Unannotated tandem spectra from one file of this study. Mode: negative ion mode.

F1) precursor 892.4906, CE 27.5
peaks = [(93.0459,65),(108.0568,20),(129.1037,44),(151.0876,42),(153.0669,20),(153.0784,29),(155.0829,27),(161.0244,23),(188.1194,21),(207.1501,41),(212.1404,46),(231.1255,62),(242.1872,24),(266.1621,20),(325.2238,25),(438.3057,31),(799.4843,1000),(800.4853,116)]

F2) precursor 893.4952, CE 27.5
peaks = [(78.9591,177),(110.9854,113),(167.0115,107),(185.0222,64),(277.2174,586),(278.2207,62),(279.2331,1000),(280.2368,47),(445.2362,565),(446.2393,66),(447.2515,418),(448.2545,23)]

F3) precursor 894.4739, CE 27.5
peaks = [(62.9851,583),(67.0453,455),(117.0378,619),(219.0701,1000)]

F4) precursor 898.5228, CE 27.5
peaks = [(78.9592,222),(110.9854,51),(140.0119,44),(167.0119,28),(185.0234,23),(196.0383,79),(255.2331,1000),(256.2365,36),(277.2174,469),(445.2362,302),(452.2783,820),(453.2825,29)]

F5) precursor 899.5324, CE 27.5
peaks = [(79.9573,66),(157.0660,136),(221.0278,1000),(222.0308,22)]

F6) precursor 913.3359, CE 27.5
peaks = [(99.0089,29),(133.0298,124),(134.0376,84),(135.0454,1000),(161.0246,324),(179.0351,564),(341.0881,24),(707.2922,511),(708.2930,30),(869.3458,109)]

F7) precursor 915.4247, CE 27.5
peaks = [(151.0035,26),(178.9986,29),(226.0277,31),(243.0300,92),(254.0230,35),(255.0297,40),(271.0250,357),(300.0276,458),(301.0351,75),(463.0887,1000),(464.0945,36)]

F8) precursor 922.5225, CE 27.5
peaks = [(78.9591,265),(110.9855,24),(140.0120,52),(152.9960,21),(196.0383,95),(214.0486,24),(277.2175,523),(279.2331,1000),(445.2366,273),(476.2787,955)]

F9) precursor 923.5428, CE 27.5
peaks = [(78.9590,46),(110.9854,35),(167.0114,20),(185.0222,34),(293.2489,1000),(294.2518,34),(461.2678,482),(462.2719,21)]

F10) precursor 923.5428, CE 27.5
peaks = [(78.9591,71),(110.9855,47),(167.0116,23),(185.0222,36),(293.2489,1000),(294.2527,35),(461.2675,475),(462.2700,21)]

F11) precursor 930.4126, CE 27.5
peaks = [(106.1080,127),(107.8596,198),(110.0244,161),(133.0291,244),(135.0456,196),(160.0163,250),(161.0244,694),(170.0935,323),(212.1404,271),(302.0685,155),(447.9155,163),(514.5694,172),(770.3990,465),(867.4126,1000),(914.0491,179)]

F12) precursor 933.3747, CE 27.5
peaks = [(73.0407,33),(99.0204,41),(113.0723,35),(128.0465,39),(146.0611,49),(158.0612,54),(173.0381,32),(174.0568,30),(185.0715,45),(186.0577,38),(196.1092,54),(203.0829,301),(220.1086,72),(244.1120,140),(256.1086,70),(652.2922,75),(853.3720,1000),(854.3750,51)]

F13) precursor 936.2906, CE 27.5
peaks = [(71.0138,43),(85.0296,25),(113.0245,42),(131.0351,20),(132.0220,31),(133.0297,451),(135.0453,141),(161.0246,1000),(179.0350,54),(730.2714,20),(892.2999,404),(893.3033,29)]

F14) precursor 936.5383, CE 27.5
peaks = [(69.0771,51),(78.9591,314),(110.9856,46),(140.0120,62),(152.9961,23),(167.0115,41),(196.0379,88),(214.0489,22),(277.2173,384),(293.2488,1000),(445.2356,308),(490.2946,986),(491.2988,26)]

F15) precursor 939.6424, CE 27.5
peaks = [(66.0091,7),(71.0653,7),(77.0110,6),(93.9710,7),(161.0247,8),(274.1160,9),(406.3937,7),(460.8996,7),(573.7943,7),(574.9968,8),(617.8511,7),(683.9383,8),(724.8447,7),(776.8305,9),(903.6592,20),(939.6425,1000)]

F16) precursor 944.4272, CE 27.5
peaks = [(96.9603,47),(116.9283,41),(117.9288,21),(119.9472,1000)]

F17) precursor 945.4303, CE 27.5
peaks = [(317.2126,23),(481.1486,39),(495.1678,89),(536.1702,22),(540.1677,30),(551.1943,319),(552.1965,22),(554.1822,27),(595.1849,21),(627.2104,1000),(628.2133,68)]

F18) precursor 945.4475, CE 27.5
peaks = [(96.9604,267),(99.0199,234),(119.0506,258),(133.0296,235),(139.9785,183),(161.0242,298),(407.0786,196),(637.7053,239),(785.6862,251),(810.3936,235),(862.3931,315),(863.4001,1000),(882.4482,444)]

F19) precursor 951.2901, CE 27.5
peaks = [(71.0139,47),(85.0296,32),(113.0248,35),(117.0344,24),(132.0215,37),(133.0297,516),(134.0383,24),(135.0454,133),(161.0246,1000),(179.0352,57),(745.2657,24),(907.2992,399)]

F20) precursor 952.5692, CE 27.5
peaks = [(78.9591,126),(110.9854,85),(167.0113,70),(185.0222,31),(277.2173,1000),(279.2330,32),(445.2361,745),(507.2747,37)]

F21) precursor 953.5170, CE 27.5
peaks = [(78.9591,118),(110.9854,27),(117.0859,20),(152.9961,143),(277.2180,120),(278.2206,36),(279.2331,955),(445.2355,92),(446.2377,65),(507.2731,1000),(508.2778,38)]

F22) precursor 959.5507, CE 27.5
peaks = [(78.9591,60),(110.9854,46),(185.0221,45),(277.2173,1000),(278.2208,35),(445.2362,480)]

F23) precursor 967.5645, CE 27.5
peaks = [(71.0139,45),(89.0246,44),(101.0244,38),(113.0245,23),(195.1392,53),(223.1336,40),(255.2330,26),(275.2018,41),(293.2126,1000),(397.1353,183),(415.1459,100),(483.2708,31),(691.3557,26)]

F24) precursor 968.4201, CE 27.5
peaks = [(73.0408,25),(99.0202,74),(111.0202,29),(113.0727,32),(119.0504,72),(130.0624,24),(146.0616,30),(185.0720,20),(186.0564,41),(209.1300,56),(216.1141,21),(236.1045,23),(244.1123,25),(861.3979,1000),(862.4021,47)]

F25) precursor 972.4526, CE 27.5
peaks = [(73.0409,61),(99.0201,97),(111.0565,59),(113.0722,166),(118.0664,56),(125.0353,67),(133.0298,77),(144.0780,140),(146.0611,84),(161.0238,68),(209.1296,72),(215.1195,107),(227.1148,70),(254.1027,55),(908.4531,146),(942.4409,136),(954.4402,81),(972.4521,1000)]

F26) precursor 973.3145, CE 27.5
peaks = [(145.0296,67),(151.0036,22),(227.0352,146),(229.0507,41),(255.0300,271),(256.0374,29),(257.0461,24),(284.0328,374),(285.0406,414),(379.1768,27),(593.1302,1000),(594.1349,43)]

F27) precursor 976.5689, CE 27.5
peaks = [(78.9591,70),(110.9857,42),(185.0224,44),(277.2176,1000),(445.2365,498)]

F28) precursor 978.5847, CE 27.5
peaks = [(78.9591,92),(110.9853,68),(167.0118,36),(185.0217,37),(277.2173,1000),(445.2362,622)]

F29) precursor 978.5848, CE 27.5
peaks = [(78.9591,174),(110.9855,94),(167.0117,117),(185.0220,37),(277.2174,820),(445.2361,1000)]

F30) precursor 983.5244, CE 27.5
peaks = [(113.0723,58),(129.1033,38),(169.0990,35),(209.1301,37),(225.1067,36),(226.1560,74),(876.5024,1000),(877.5074,82),(896.0795,35),(932.1586,35)]

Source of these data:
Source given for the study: Leonurus japonicus
MS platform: Q Exactive
Title: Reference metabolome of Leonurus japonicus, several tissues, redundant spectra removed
